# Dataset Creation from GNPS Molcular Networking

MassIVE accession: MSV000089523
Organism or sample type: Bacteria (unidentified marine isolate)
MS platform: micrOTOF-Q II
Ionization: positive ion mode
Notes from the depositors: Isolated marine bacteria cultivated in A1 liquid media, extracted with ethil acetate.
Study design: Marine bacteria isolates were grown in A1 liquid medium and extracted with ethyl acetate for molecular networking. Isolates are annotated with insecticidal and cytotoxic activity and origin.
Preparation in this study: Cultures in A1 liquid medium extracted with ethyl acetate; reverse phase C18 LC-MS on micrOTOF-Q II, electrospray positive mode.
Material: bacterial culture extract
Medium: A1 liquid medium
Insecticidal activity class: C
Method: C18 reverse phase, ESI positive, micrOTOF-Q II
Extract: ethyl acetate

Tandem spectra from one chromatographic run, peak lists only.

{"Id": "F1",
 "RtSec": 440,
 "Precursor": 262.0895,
 "peak_list": [[91.052,0.07],[92.047,0.04],[96.044,0.04],[98.044,0.06],[102.041,0.09],[103.051,0.71],[104.056,0.06],[105.044,0.05],[109.074,0.04],[113.033,0.03],[114.054,0.20],[117.060,0.04],[120.079,1.00],[121.085,0.04],[131.073,0.04],[139.066,0.03],[249.083,0.03],[260.084,0.04]]}

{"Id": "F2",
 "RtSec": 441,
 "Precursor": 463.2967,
 "peak_list": [[95.077,0.08],[109.098,0.09],[119.041,0.15],[136.056,0.37],[262.095,0.08],[266.095,0.07],[281.114,0.09],[293.087,0.07],[303.066,0.12],[312.106,0.14],[315.093,0.08],[322.102,0.08],[331.159,0.09],[334.855,0.08],[366.065,0.09],[397.076,0.10],[398.070,0.10],[461.287,1.00]]}

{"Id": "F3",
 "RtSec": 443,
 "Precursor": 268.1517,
 "peak_list": [[91.048,0.43],[97.072,0.23],[106.059,0.21],[108.074,0.54],[112.028,0.27],[115.048,0.62],[120.041,1.00],[129.046,0.29],[131.064,0.22],[137.085,0.21],[138.001,0.24],[140.050,0.26],[142.142,0.28],[143.101,0.26],[150.063,0.28],[150.966,0.23],[248.090,0.29],[266.132,0.24]]}

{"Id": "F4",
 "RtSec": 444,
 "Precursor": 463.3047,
 "peak_list": [[96.058,0.05],[136.064,0.43],[144.091,0.05],[285.061,0.04],[291.033,0.04],[310.255,0.04],[325.130,0.05],[330.060,0.04],[338.149,0.04],[362.959,0.05],[377.183,0.04],[397.070,0.05],[401.024,0.04],[416.089,0.04],[422.177,0.04],[461.167,0.17],[461.276,0.71],[463.300,1.00]]}

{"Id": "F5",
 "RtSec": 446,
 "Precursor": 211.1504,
 "peak_list": [[86.092,0.06],[97.062,0.12],[98.054,0.42],[108.080,0.07],[109.071,0.08],[113.067,0.10],[114.092,1.00],[115.056,0.30],[122.084,0.04],[125.070,0.09],[126.068,0.07],[127.087,0.08],[136.101,0.04],[137.077,0.09],[138.130,0.25],[154.075,0.17],[155.154,0.07],[183.152,0.13]]}

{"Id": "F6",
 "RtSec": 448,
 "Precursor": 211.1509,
 "peak_list": [[96.077,0.06],[97.056,0.09],[98.056,0.50],[108.082,0.14],[109.084,0.10],[110.059,0.08],[112.031,0.05],[113.063,0.07],[114.089,1.00],[115.058,0.13],[125.066,0.10],[137.069,0.08],[138.125,0.42],[153.073,0.12],[154.074,0.17],[155.151,0.08],[183.153,0.12],[211.148,0.15]]}

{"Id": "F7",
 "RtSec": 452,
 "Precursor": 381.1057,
 "peak_list": [[109.067,0.05],[259.089,0.06],[271.086,0.10],[287.084,0.19],[288.175,0.04],[292.065,0.06],[293.071,0.05],[299.081,0.22],[300.088,0.07],[303.110,0.05],[308.111,0.05],[315.068,0.05],[345.092,0.05],[363.101,1.00],[364.110,0.19],[365.097,0.10],[379.146,0.11],[381.110,0.74]]}

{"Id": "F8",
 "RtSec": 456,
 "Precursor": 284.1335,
 "peak_list": [[102.035,0.21],[105.060,0.07],[112.119,0.08],[119.060,0.07],[123.068,0.08],[126.055,0.10],[142.055,0.07],[144.078,0.07],[145.045,0.07],[146.087,0.07],[168.086,0.13],[253.094,0.08],[265.100,0.08],[266.121,0.19],[267.129,0.36],[268.055,0.08],[268.110,0.09],[284.135,1.00]]}

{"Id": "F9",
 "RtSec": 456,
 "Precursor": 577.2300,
 "peak_list": [[119.065,0.03],[139.090,0.04],[266.016,0.04],[284.133,0.05],[305.081,0.03],[315.134,0.07],[319.118,0.04],[332.278,0.03],[333.087,0.06],[345.030,0.03],[356.142,0.04],[379.127,0.05],[382.032,0.06],[391.120,0.04],[394.080,0.04],[401.101,0.04],[482.231,0.03],[577.235,1.00]]}

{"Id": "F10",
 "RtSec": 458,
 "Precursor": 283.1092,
 "peak_list": [[103.050,0.16],[110.092,0.08],[115.055,0.08],[120.092,0.06],[130.065,0.16],[135.020,0.06],[140.047,0.18],[248.114,0.08],[253.094,0.32],[255.111,0.09],[257.058,0.13],[264.109,0.09],[265.101,0.12],[265.908,0.07],[267.113,1.00],[268.113,0.09],[281.135,0.09],[283.112,0.63]]}

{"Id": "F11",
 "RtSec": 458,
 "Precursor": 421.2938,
 "peak_list": [[104.050,0.03],[119.032,0.03],[122.063,0.02],[133.079,0.02],[136.064,0.12],[146.056,0.02],[149.080,0.02],[150.063,0.02],[257.063,0.02],[266.048,0.02],[285.144,0.02],[289.180,0.01],[292.106,0.02],[303.090,0.02],[376.134,0.03],[404.126,0.02],[419.265,0.12],[421.293,1.00]]}

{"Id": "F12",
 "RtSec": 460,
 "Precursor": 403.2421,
 "peak_list": [[105.057,0.05],[113.075,0.05],[115.053,0.05],[124.055,0.05],[136.064,0.21],[161.097,0.06],[173.064,0.06],[200.061,0.05],[283.087,0.08],[288.084,0.13],[304.136,0.05],[317.220,0.09],[320.131,0.05],[333.118,0.06],[343.115,0.05],[344.224,0.05],[401.185,0.10],[403.243,1.00]]}

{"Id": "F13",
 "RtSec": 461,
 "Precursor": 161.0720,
 "peak_list": [[103.046,0.55],[104.053,1.00],[105.033,0.80],[106.056,0.37],[107.901,0.20],[115.047,0.94],[116.053,0.37],[130.058,0.34],[132.089,0.24],[133.069,0.84],[134.042,0.28],[138.059,0.08]]}

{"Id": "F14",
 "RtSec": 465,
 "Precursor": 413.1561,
 "peak_list": [[118.063,0.05],[121.048,0.04],[136.065,0.06],[276.084,0.06],[277.099,0.07],[278.075,0.06],[283.113,0.25],[284.106,0.14],[295.107,0.05],[309.103,0.04],[327.097,0.07],[338.061,0.04],[390.133,0.05],[394.161,0.05],[395.174,0.07],[396.181,0.04],[411.188,0.07],[413.154,1.00]]}

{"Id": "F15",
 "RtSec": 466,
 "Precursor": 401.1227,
 "peak_list": [[95.050,0.51],[100.076,0.45],[102.041,0.51],[111.066,0.62],[134.111,0.59],[259.057,0.89],[265.086,0.63],[269.086,0.64],[270.065,0.81],[275.092,0.48],[283.100,0.53],[284.113,0.49],[288.086,1.00],[319.043,0.53],[326.126,0.84],[326.254,0.47],[368.191,0.62],[399.245,0.52]]}

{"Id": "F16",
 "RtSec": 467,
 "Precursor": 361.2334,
 "peak_list": [[97.012,0.03],[103.053,0.02],[106.068,0.05],[107.082,0.02],[108.086,0.02],[130.058,0.02],[135.068,0.02],[136.059,0.17],[273.115,0.05],[274.097,0.03],[286.119,0.03],[287.119,0.03],[296.141,0.03],[297.080,0.04],[320.104,0.04],[343.101,0.03],[359.109,0.05],[361.236,1.00]]}

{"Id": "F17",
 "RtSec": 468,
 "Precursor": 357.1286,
 "peak_list": [[108.074,1.00],[109.095,0.48],[124.049,0.70],[193.075,0.50],[215.079,0.48],[220.075,0.64],[270.139,0.44],[272.069,0.48],[284.143,0.89],[285.082,0.52],[291.732,0.48],[293.197,0.44],[314.130,0.48],[315.133,0.45],[320.145,0.55],[339.162,0.44],[340.157,0.50],[355.178,0.52]]}

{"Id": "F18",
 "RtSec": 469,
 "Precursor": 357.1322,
 "peak_list": [[103.081,0.45],[106.051,0.44],[107.055,0.65],[114.088,0.45],[121.047,0.57],[270.134,0.73],[277.127,0.46],[282.075,0.46],[284.108,0.47],[285.210,0.57],[297.097,0.53],[323.120,0.46],[325.076,0.47],[339.090,0.49],[339.174,0.49],[340.160,0.51],[355.099,0.57],[355.203,1.00]]}

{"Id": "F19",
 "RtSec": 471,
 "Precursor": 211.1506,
 "peak_list": [[94.059,0.04],[95.064,0.04],[96.080,0.03],[97.066,0.05],[98.053,0.27],[108.076,0.06],[110.058,0.06],[114.092,1.00],[115.060,0.05],[125.069,0.04],[127.085,0.09],[136.114,0.03],[137.080,0.03],[138.127,0.23],[139.128,0.03],[153.069,0.04],[154.071,0.05],[183.150,0.06]]}

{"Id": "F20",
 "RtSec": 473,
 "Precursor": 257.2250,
 "peak_list": [[91.050,0.53],[92.060,0.40],[93.057,1.00],[94.051,0.37],[96.075,0.45],[98.053,0.49],[100.096,0.45],[105.074,0.50],[107.077,0.50],[109.089,0.58],[122.058,0.41],[133.096,0.44],[143.065,0.70],[155.059,0.34],[181.080,0.49],[184.097,0.43],[239.025,0.35],[240.210,0.39]]}

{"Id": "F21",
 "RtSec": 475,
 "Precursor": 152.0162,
 "peak_list": [[96.016,0.94],[97.009,0.82],[98.009,1.00],[98.997,0.73],[109.071,0.96],[110.084,0.16],[111.057,1.00],[125.001,0.90],[132.091,0.65],[134.010,0.82]]}

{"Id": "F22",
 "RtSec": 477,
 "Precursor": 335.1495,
 "peak_list": [[95.005,0.03],[101.061,0.03],[108.077,0.03],[116.107,0.04],[129.070,0.04],[137.074,0.04],[257.094,0.03],[288.289,0.04],[289.145,0.03],[299.088,0.04],[306.081,0.04],[317.120,0.06],[318.188,0.07],[319.107,0.05],[319.221,0.06],[320.839,0.03],[333.182,0.04],[335.146,1.00]]}

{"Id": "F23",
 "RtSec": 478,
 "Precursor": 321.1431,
 "peak_list": [[105.052,0.05],[107.067,0.06],[109.023,0.05],[115.051,0.06],[120.069,0.06],[130.024,0.05],[131.066,0.05],[132.068,0.12],[137.065,0.05],[147.093,1.00],[148.098,0.12],[252.108,0.04],[261.085,0.05],[272.082,0.06],[302.252,0.05],[305.130,0.09],[319.153,0.06],[321.141,0.23]]}

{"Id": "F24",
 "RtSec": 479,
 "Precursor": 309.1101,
 "peak_list": [[100.073,0.03],[103.043,0.04],[105.068,0.03],[118.065,0.04],[119.033,0.06],[121.047,0.04],[121.100,0.03],[133.103,0.04],[263.109,0.10],[273.091,0.08],[274.088,0.05],[276.076,0.26],[277.076,0.06],[281.104,0.03],[291.098,1.00],[292.102,0.26],[293.103,0.04],[309.109,0.97]]}

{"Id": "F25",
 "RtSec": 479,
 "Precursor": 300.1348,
 "peak_list": [[104.050,0.08],[113.060,0.08],[116.045,0.06],[119.069,0.10],[125.068,0.11],[128.047,0.10],[130.069,0.36],[132.044,0.22],[146.060,0.06],[238.140,0.06],[256.147,0.13],[267.113,0.22],[274.144,0.11],[282.119,1.00],[283.121,0.18],[284.139,0.83],[298.160,0.17],[300.133,0.96]]}

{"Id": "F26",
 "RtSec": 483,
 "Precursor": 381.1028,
 "peak_list": [[111.072,0.28],[124.108,0.32],[208.145,0.27],[269.079,0.29],[273.117,0.32],[287.080,0.29],[291.099,0.47],[315.103,0.84],[317.107,0.43],[319.104,0.30],[320.102,0.27],[341.148,0.30],[345.091,0.28],[348.140,0.27],[363.099,0.76],[363.251,0.35],[364.103,0.37],[379.127,1.00]]}

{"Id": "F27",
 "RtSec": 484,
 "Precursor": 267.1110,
 "peak_list": [[97.011,0.33],[100.017,0.39],[104.046,0.61],[106.064,0.62],[107.034,0.30],[108.075,0.53],[112.943,0.39],[119.038,0.41],[121.061,0.25],[130.063,0.69],[131.066,0.41],[133.073,0.42],[139.065,0.54],[140.040,0.28],[154.102,0.38],[158.094,0.46],[171.054,0.35],[265.145,1.00]]}

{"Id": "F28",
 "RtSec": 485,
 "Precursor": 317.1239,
 "peak_list": [[86.005,0.27],[100.016,0.25],[105.040,0.22],[106.961,0.22],[110.058,0.25],[132.084,0.24],[148.121,0.22],[173.061,0.25],[268.114,0.28],[274.097,0.60],[283.154,0.39],[297.091,0.32],[298.110,0.30],[299.050,0.24],[300.134,0.34],[301.119,0.65],[315.092,1.00],[315.191,0.43]]}

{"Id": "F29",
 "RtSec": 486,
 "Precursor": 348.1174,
 "peak_list": [[91.034,0.37],[96.045,0.37],[104.075,0.43],[116.046,0.41],[119.017,0.35],[132.043,0.66],[146.022,0.42],[162.056,0.99],[163.055,0.43],[171.045,0.61],[187.055,1.00],[214.062,0.63],[276.130,0.35],[322.008,0.41],[322.109,0.39],[328.115,0.41],[332.105,0.42],[345.175,0.37]]}

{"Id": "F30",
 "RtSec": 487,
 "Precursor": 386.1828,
 "peak_list": [[122.071,0.18],[132.044,0.20],[136.063,0.09],[264.104,0.07],[292.093,0.07],[318.002,0.06],[325.079,0.10],[337.094,0.06],[342.189,0.06],[345.147,0.08],[350.170,0.06],[366.203,0.10],[368.165,0.21],[369.162,0.08],[384.210,0.37],[384.365,0.06],[384.674,0.05],[386.188,1.00]]}

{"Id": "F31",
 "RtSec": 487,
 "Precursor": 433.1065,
 "peak_list": [[136.076,0.47],[170.843,0.34],[261.124,0.35],[269.033,0.35],[284.072,0.62],[286.124,0.33],[295.049,0.45],[305.104,0.33],[313.068,0.67],[329.131,0.33],[337.105,0.33],[343.173,0.42],[348.134,0.34],[387.058,0.40],[394.430,0.48],[414.125,0.59],[415.099,1.00],[431.173,0.92]]}

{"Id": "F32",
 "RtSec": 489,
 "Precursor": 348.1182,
 "peak_list": [[95.033,0.43],[95.083,0.44],[116.055,0.57],[120.045,0.71],[121.080,0.48],[127.978,0.44],[131.061,0.44],[146.023,0.97],[162.055,1.00],[187.065,0.75],[232.069,0.98],[280.153,0.48],[291.091,0.72],[308.102,0.52],[311.152,0.94],[331.109,0.67],[331.910,0.43],[346.157,0.65]]}

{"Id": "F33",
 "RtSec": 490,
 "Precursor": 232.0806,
 "peak_list": [[91.052,0.16],[92.043,0.20],[93.060,0.15],[99.024,0.17],[101.003,0.15],[103.055,0.16],[108.063,0.34],[109.080,0.15],[110.067,0.29],[111.042,0.13],[114.075,0.16],[115.052,1.00],[117.065,0.18],[121.023,0.32],[128.107,0.20],[144.086,0.17],[146.077,0.14],[153.063,0.14]]}

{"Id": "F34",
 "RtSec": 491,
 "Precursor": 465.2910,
 "peak_list": [[102.041,0.13],[131.057,0.15],[136.059,0.17],[275.101,0.16],[289.104,0.14],[301.097,0.22],[303.047,0.23],[308.102,0.17],[312.158,0.12],[318.091,0.12],[370.207,0.17],[398.187,0.13],[427.182,0.13],[445.289,0.20],[447.282,0.32],[448.265,0.29],[463.156,0.17],[463.307,1.00]]}

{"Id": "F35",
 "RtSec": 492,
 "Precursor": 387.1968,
 "peak_list": [[91.052,0.10],[107.065,0.09],[120.084,0.07],[122.066,0.23],[123.073,0.15],[129.056,0.09],[149.070,0.06],[154.074,0.05],[264.078,0.06],[282.102,0.06],[289.107,0.11],[345.126,0.06],[369.189,1.00],[370.080,0.06],[370.189,0.32],[371.092,0.12],[371.184,0.11],[385.159,0.08]]}

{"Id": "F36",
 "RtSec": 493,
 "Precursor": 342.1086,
 "peak_list": [[119.031,0.06],[121.065,0.06],[134.059,0.05],[164.063,0.06],[170.080,0.05],[266.120,0.08],[271.101,0.12],[292.096,0.05],[295.153,0.08],[296.113,0.13],[298.107,0.09],[309.110,0.05],[314.121,0.13],[323.083,0.08],[324.081,0.07],[325.126,0.10],[340.132,0.54],[342.113,1.00]]}

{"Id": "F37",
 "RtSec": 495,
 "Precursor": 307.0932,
 "peak_list": [[91.047,0.63],[103.048,0.68],[107.042,0.70],[119.083,0.58],[128.009,0.57],[132.038,0.70],[135.083,0.61],[157.066,0.59],[266.153,0.58],[274.084,0.76],[276.082,0.54],[279.180,0.78],[288.120,0.80],[289.135,0.53],[290.100,0.95],[291.161,1.00],[293.015,0.57],[305.171,0.96]]}

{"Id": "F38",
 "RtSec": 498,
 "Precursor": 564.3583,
 "peak_list": [[123.074,0.48],[133.083,0.45],[271.060,0.49],[278.077,0.43],[279.067,0.45],[287.102,0.62],[290.098,0.48],[307.097,0.93],[312.075,0.42],[325.109,0.59],[328.025,0.42],[344.028,0.44],[355.219,0.47],[367.108,0.47],[429.047,0.50],[466.172,0.42],[503.302,0.66],[547.338,1.00]]}

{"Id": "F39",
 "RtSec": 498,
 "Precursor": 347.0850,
 "peak_list": [[94.058,0.28],[105.031,0.23],[106.059,0.47],[118.065,0.25],[120.045,1.00],[121.067,0.21],[122.088,0.24],[128.052,0.22],[263.086,0.23],[273.099,0.24],[289.145,0.22],[305.127,0.25],[316.169,0.66],[328.023,0.28],[328.255,0.21],[329.105,0.43],[329.201,0.54],[345.109,0.23]]}

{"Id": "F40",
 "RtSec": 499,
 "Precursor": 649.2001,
 "peak_list": [[120.045,0.33],[262.076,0.20],[279.100,0.19],[286.080,0.18],[292.065,0.21],[307.101,0.35],[325.107,1.00],[326.105,0.28],[328.010,0.22],[328.087,0.17],[343.087,0.17],[353.133,0.16],[378.151,0.19],[403.189,0.19],[420.195,0.15],[480.167,0.15],[515.223,0.19],[536.199,0.15]]}

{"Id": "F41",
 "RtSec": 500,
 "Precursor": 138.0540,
 "peak_list": [[92.046,0.27],[93.048,0.04],[120.043,1.00],[121.046,0.14]]}

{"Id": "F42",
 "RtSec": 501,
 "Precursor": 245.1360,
 "peak_list": [[91.050,0.05],[97.041,0.03],[98.054,0.15],[103.052,0.69],[104.057,0.08],[105.070,0.03],[112.028,0.04],[115.052,0.03],[116.055,0.02],[120.079,1.00],[121.083,0.09],[125.072,0.06],[126.063,0.02],[131.047,0.04],[137.072,0.04],[148.075,0.03],[153.069,0.05],[154.074,0.18]]}

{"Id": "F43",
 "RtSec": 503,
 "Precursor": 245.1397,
 "peak_list": [[91.051,0.04],[93.067,0.02],[97.040,0.02],[98.054,0.14],[102.044,0.02],[103.052,0.53],[104.055,0.07],[105.066,0.04],[112.027,0.05],[119.073,0.02],[120.080,1.00],[121.082,0.07],[125.070,0.06],[126.069,0.03],[131.051,0.03],[137.069,0.04],[153.066,0.06],[154.075,0.16]]}

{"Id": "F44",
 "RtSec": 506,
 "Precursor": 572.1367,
 "peak_list": [[280.157,0.11],[281.123,0.08],[285.085,0.09],[310.012,0.11],[310.111,0.10],[314.135,0.08],[317.060,0.12],[325.095,0.21],[326.110,0.11],[327.126,0.12],[328.010,1.00],[329.020,0.19],[344.057,0.12],[351.025,0.09],[363.107,0.07],[369.035,0.08],[435.090,0.23],[436.092,0.10]]}

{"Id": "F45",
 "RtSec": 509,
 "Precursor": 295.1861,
 "peak_list": [[97.057,0.06],[105.068,0.06],[106.022,0.06],[109.020,0.05],[115.052,0.06],[120.052,0.06],[130.068,0.05],[131.083,0.05],[137.063,0.05],[162.150,0.04],[196.100,0.05],[211.167,0.05],[264.091,0.04],[269.071,0.05],[276.170,0.06],[279.120,0.06],[293.181,0.15],[295.184,1.00]]}

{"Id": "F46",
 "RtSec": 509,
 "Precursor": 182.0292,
 "peak_list": [[91.052,0.26],[95.078,0.29],[95.999,0.50],[101.063,0.22],[102.029,0.30],[104.041,0.25],[109.004,0.37],[111.984,0.41],[119.017,0.23],[122.081,0.30],[123.011,0.41],[124.028,0.62],[135.085,0.26],[136.022,1.00],[137.019,0.27],[138.017,0.27],[164.014,0.74],[165.024,0.59]]}

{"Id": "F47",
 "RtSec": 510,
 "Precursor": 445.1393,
 "peak_list": [[136.055,0.04],[144.036,0.05],[282.094,0.03],[283.105,0.04],[299.142,0.04],[308.116,0.06],[311.102,0.03],[312.107,0.04],[322.107,0.03],[327.111,0.26],[328.115,0.05],[345.124,0.13],[399.138,0.03],[427.136,0.06],[427.275,0.14],[428.289,0.04],[443.244,0.05],[445.138,1.00]]}

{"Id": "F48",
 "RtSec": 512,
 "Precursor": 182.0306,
 "peak_list": [[86.002,0.27],[96.116,0.32],[103.052,0.33],[109.015,0.43],[110.988,0.24],[111.990,0.29],[119.056,0.20],[121.051,0.22],[123.015,1.00],[124.016,0.90],[125.036,0.21],[126.039,0.71],[130.000,0.28],[131.004,0.24],[136.028,0.51],[137.057,0.33],[164.014,0.94],[166.010,0.31]]}

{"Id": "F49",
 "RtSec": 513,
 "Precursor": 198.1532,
 "peak_list": [[91.050,0.99],[97.032,0.41],[104.053,0.22],[105.077,0.22],[107.043,0.44],[108.044,1.00],[109.064,0.41],[112.071,0.20],[115.065,0.22],[117.926,0.24],[122.076,0.24],[126.042,0.29],[134.060,0.24],[135.109,0.29],[149.057,0.20],[152.025,0.19],[168.082,0.21],[169.114,0.21]]}

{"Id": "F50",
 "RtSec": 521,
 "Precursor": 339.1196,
 "peak_list": [[122.060,0.02],[130.065,0.02],[132.049,0.02],[275.121,0.01],[277.078,0.02],[278.098,0.02],[292.056,0.02],[304.077,0.02],[305.084,0.10],[305.894,0.01],[306.086,0.23],[307.089,0.06],[308.104,0.01],[320.114,0.02],[321.110,0.34],[322.110,0.11],[337.135,0.01],[339.118,1.00]]}

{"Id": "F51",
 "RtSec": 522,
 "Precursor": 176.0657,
 "peak_list": [[91.050,0.07],[97.032,0.02],[102.044,0.15],[103.050,0.41],[104.051,0.02],[110.093,0.03],[116.043,0.03],[116.105,0.04],[117.057,0.20],[118.066,0.18],[119.073,0.02],[128.093,0.02],[129.041,0.02],[130.065,1.00],[131.075,0.09],[132.113,0.02],[158.064,0.04],[161.038,0.02]]}

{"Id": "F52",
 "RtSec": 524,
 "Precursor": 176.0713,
 "peak_list": [[91.051,0.04],[92.061,0.02],[94.062,0.01],[98.114,0.01],[102.045,0.08],[102.972,0.01],[103.052,0.52],[104.055,0.14],[105.070,0.02],[117.058,0.11],[118.063,0.26],[119.064,0.02],[122.080,0.01],[128.049,0.02],[129.051,0.02],[130.064,1.00],[131.066,0.10],[158.059,0.04]]}

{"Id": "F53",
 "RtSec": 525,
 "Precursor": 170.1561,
 "peak_list": [[91.051,0.27],[92.050,0.23],[93.073,0.29],[95.081,0.61],[96.927,0.07],[97.059,0.51],[98.058,0.27],[100.001,0.15],[100.075,0.59],[103.052,0.16],[107.087,0.66],[111.127,0.26],[112.109,0.30],[114.088,1.00],[128.141,0.18],[130.064,0.49],[130.162,0.13],[135.137,0.12]]}

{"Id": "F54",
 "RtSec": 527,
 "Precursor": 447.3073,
 "peak_list": [[119.033,0.02],[120.040,0.02],[121.098,0.02],[130.099,0.02],[136.060,0.12],[249.984,0.01],[272.052,0.01],[275.188,0.02],[282.124,0.01],[409.270,0.02],[415.086,0.01],[416.142,0.01],[427.287,0.01],[429.159,0.02],[429.292,0.02],[445.171,0.02],[445.290,0.06],[447.306,1.00]]}

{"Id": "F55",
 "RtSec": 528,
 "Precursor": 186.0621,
 "peak_list": [[97.006,0.05],[99.026,0.21],[99.121,0.04],[100.026,0.05],[100.965,0.04],[101.098,0.04],[103.046,0.03],[112.033,0.08],[113.024,0.11],[114.011,0.06],[115.049,0.04],[116.049,0.04],[126.034,1.00],[126.902,0.03],[127.118,0.03],[128.036,0.04],[139.047,0.03],[154.079,0.05]]}

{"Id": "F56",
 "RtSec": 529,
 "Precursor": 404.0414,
 "peak_list": [[95.043,0.20],[109.024,0.20],[119.050,0.20],[130.060,0.26],[136.059,1.00],[293.126,0.22],[298.104,0.26],[322.048,0.21],[345.119,0.29],[349.101,0.22],[364.055,0.38],[375.036,0.29],[384.194,0.24],[385.200,0.23],[386.215,0.50],[387.059,0.27],[402.133,0.77],[402.259,0.25]]}

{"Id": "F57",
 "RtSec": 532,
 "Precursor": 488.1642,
 "peak_list": [[120.055,0.03],[259.055,0.02],[275.068,0.03],[280.098,0.06],[281.103,0.32],[282.107,0.08],[295.156,0.03],[297.100,0.03],[299.122,0.03],[308.101,0.03],[322.110,0.03],[382.139,0.04],[400.151,0.06],[416.150,0.03],[455.172,0.03],[470.131,0.04],[486.205,0.06],[488.161,1.00]]}

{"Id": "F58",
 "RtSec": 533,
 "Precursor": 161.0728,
 "peak_list": [[92.032,0.15],[104.059,1.00],[105.031,0.16],[107.029,0.44],[121.064,0.28],[124.051,0.40],[129.055,0.43],[133.139,0.16]]}

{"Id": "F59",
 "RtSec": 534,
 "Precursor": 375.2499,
 "peak_list": [[98.052,0.02],[105.072,0.01],[115.060,0.01],[136.060,0.19],[137.050,0.02],[139.091,0.02],[145.082,0.01],[146.043,0.01],[256.104,0.01],[291.203,0.01],[303.219,0.01],[328.149,0.01],[329.100,0.01],[331.127,0.01],[340.110,0.02],[357.231,0.02],[373.114,0.04],[375.249,1.00]]}

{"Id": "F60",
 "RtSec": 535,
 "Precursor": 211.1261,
 "peak_list": [[93.045,0.11],[94.061,0.15],[98.057,0.29],[99.068,0.10],[101.049,0.09],[107.060,0.18],[114.089,0.24],[115.053,1.00],[117.077,0.12],[130.067,0.13],[133.079,0.09],[136.055,0.09],[137.086,0.10],[138.133,0.09],[139.054,0.09],[140.053,0.15],[141.056,0.08],[182.087,0.11]]}

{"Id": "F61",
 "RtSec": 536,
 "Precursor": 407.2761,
 "peak_list": [[94.043,0.01],[95.071,0.01],[96.042,0.02],[97.064,0.01],[119.036,0.01],[121.050,0.01],[121.104,0.01],[136.061,0.12],[166.080,0.01],[275.064,0.01],[344.249,0.01],[354.230,0.01],[379.226,0.01],[389.245,0.01],[390.228,0.01],[391.325,0.01],[405.231,0.01],[407.277,1.00]]}

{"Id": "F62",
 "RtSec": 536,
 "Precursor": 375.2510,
 "peak_list": [[91.052,0.02],[105.066,0.03],[111.050,0.01],[119.041,0.02],[120.043,0.02],[132.048,0.02],[136.062,0.17],[137.061,0.03],[253.082,0.01],[264.056,0.01],[288.075,0.01],[295.080,0.02],[299.111,0.02],[318.119,0.02],[348.092,0.01],[356.147,0.02],[373.170,0.02],[375.250,1.00]]}

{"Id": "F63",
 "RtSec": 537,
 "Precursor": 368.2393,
 "peak_list": [[96.045,0.08],[105.068,0.03],[112.071,0.03],[269.101,0.03],[270.041,0.02],[272.110,0.04],[286.123,0.02],[291.115,0.02],[313.100,0.07],[323.147,0.03],[331.282,0.02],[348.119,0.03],[348.203,0.04],[350.139,0.02],[350.238,0.03],[351.120,0.05],[366.220,0.56],[368.238,1.00]]}

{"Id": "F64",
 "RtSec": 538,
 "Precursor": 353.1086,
 "peak_list": [[105.029,0.30],[109.070,0.34],[119.031,0.36],[130.055,0.27],[132.044,0.21],[136.064,1.00],[145.039,0.20],[151.083,0.16],[251.107,0.18],[263.097,0.19],[278.106,0.30],[283.094,0.17],[291.140,0.16],[308.153,0.19],[317.192,0.17],[335.217,0.22],[336.111,0.30],[351.166,0.62]]}

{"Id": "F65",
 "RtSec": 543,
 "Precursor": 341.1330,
 "peak_list": [[105.063,0.32],[117.055,0.52],[119.038,0.37],[120.037,0.58],[122.060,0.34],[131.071,0.29],[136.062,1.00],[146.057,0.46],[148.066,0.47],[149.076,0.45],[159.064,0.35],[160.080,0.36],[258.215,0.33],[266.111,0.33],[297.103,0.46],[305.133,0.30],[323.115,0.59],[339.153,0.49]]}

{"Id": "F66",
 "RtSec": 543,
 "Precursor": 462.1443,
 "peak_list": [[115.053,0.02],[154.062,0.04],[261.139,0.02],[263.070,0.03],[264.096,0.03],[265.061,0.03],[273.175,0.02],[281.106,0.04],[297.112,0.02],[308.118,0.02],[324.113,0.02],[342.077,0.03],[346.105,0.03],[428.237,0.03],[444.111,0.02],[445.284,0.04],[460.199,0.04],[462.142,1.00]]}

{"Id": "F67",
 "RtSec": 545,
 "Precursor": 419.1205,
 "peak_list": [[130.064,0.17],[136.062,0.71],[266.219,0.24],[271.092,0.34],[283.092,0.32],[289.087,0.27],[302.096,0.34],[315.117,0.35],[317.089,0.35],[329.130,0.55],[331.110,0.18],[360.087,0.16],[374.125,0.24],[387.125,0.26],[401.258,0.31],[402.122,1.00],[403.128,0.19],[417.265,0.61]]}

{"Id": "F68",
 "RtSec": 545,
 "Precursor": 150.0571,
 "peak_list": [[91.050,1.00],[93.059,0.39],[94.059,0.32],[105.074,0.70],[105.998,0.06],[107.017,0.12],[108.964,0.15]]}

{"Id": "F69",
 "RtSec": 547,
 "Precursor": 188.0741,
 "peak_list": [[91.047,0.53],[97.060,0.42],[101.020,0.48],[103.026,0.39],[107.090,0.29],[109.092,0.55],[115.054,1.00],[116.047,0.44],[117.055,0.47],[126.042,0.36],[128.058,0.60],[129.058,0.38],[130.064,0.38],[131.970,0.48],[160.062,0.44]]}

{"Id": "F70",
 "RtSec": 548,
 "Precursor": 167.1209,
 "peak_list": [[61.983,0.05],[91.054,0.42],[95.035,0.09],[96.033,0.73],[96.934,0.20],[97.073,0.82],[100.073,0.24],[105.059,0.14],[107.061,0.09],[108.047,0.45],[124.067,0.61],[125.088,1.00],[126.074,0.48],[132.935,0.53],[144.956,0.10]]}

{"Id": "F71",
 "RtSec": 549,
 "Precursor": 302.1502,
 "peak_list": [[100.075,0.19],[108.058,0.22],[130.072,0.23],[132.048,0.46],[259.083,0.39],[260.089,0.25],[270.074,0.22],[271.098,0.21],[273.111,0.17],[274.141,0.25],[282.131,0.14],[284.134,1.00],[285.129,0.20],[286.116,0.17],[287.086,0.50],[288.108,0.19],[289.094,0.21],[300.145,0.47]]}

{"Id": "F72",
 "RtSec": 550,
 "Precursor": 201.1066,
 "peak_list": [[91.050,0.83],[93.064,0.34],[97.058,0.24],[99.050,0.33],[103.051,0.31],[115.053,1.00],[115.977,0.26],[116.062,0.36],[117.051,0.31],[118.061,0.44],[121.095,0.68],[128.048,0.30],[131.051,0.36],[132.072,0.64],[136.059,0.23],[146.024,0.29],[173.049,0.29],[174.099,0.35]]}

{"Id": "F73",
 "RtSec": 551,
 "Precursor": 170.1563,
 "peak_list": [[91.050,0.42],[95.078,0.32],[96.038,0.08],[97.061,0.93],[100.069,1.00],[101.079,0.49],[103.051,0.38],[107.083,0.81],[108.085,0.44],[109.101,0.47],[111.104,0.42],[112.025,0.27],[126.037,0.33],[128.138,0.34],[135.111,0.10],[148.978,0.26]]}

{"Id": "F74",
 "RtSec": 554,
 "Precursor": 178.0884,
 "peak_list": [[93.053,0.95],[96.044,0.43],[103.051,1.00],[104.061,0.47],[105.066,0.51],[106.059,0.82],[107.039,0.45],[107.996,0.29],[108.070,0.25],[109.051,0.39],[115.053,0.44],[116.050,0.34],[117.063,0.52],[132.073,0.17],[133.048,0.37],[134.052,0.26],[150.089,0.23],[160.068,0.29]]}
